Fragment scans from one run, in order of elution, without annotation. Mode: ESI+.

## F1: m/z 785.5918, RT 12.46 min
184.074 999
185.076 69
211.096 103
505.350 52
529.348 68
575.509 46
785.590 870

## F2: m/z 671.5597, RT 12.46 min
389.303 149
668.408 105
669.414 67
669.518 30
669.547 35
671.558 999

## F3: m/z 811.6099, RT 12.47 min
146.982 23
211.096 44
529.356 58
530.354 32
531.369 75
601.522 31
623.507 30
749.507 20
808.578 30
809.597 35
811.603 999

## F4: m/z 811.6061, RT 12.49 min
211.095 42
529.352 53
530.355 23
531.362 77
532.370 30
601.523 25
603.540 27
623.476 22
626.528 20
808.593 28
809.593 33
811.604 999

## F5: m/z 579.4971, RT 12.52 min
254.285 159
492.549 85
520.572 54
524.547 64
579.496 999

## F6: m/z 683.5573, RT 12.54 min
401.299 187
402.308 44
681.533 155
683.558 999

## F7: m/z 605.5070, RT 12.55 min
320.296 45
322.311 67
603.410 103
605.511 999

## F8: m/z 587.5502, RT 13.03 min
286.248 15
587.549 999

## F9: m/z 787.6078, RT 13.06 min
184.073 999
185.077 61
784.590 51
787.607 223

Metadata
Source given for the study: food metagenome
Instrument: maXis
Study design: Global FoodOmics survey of grain, nut, seed and legume foods, each extracted with ethanol and profiled by untargeted LC-MS/MS. The runs compare food types; no intervention is applied.
Preparation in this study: Standard ethanol extraction; C18 reversed-phase UHPLC; Bruker maXis Impact QTOF, positive polarity LC-MS/MS.
Material: poppy seed
Extract: ethanol
Method: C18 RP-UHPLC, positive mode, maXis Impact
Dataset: GFOP - Food - Plate11 grain nut
Keywords: Global FoodOmics, GFOP, food, grain, nut, metabolome
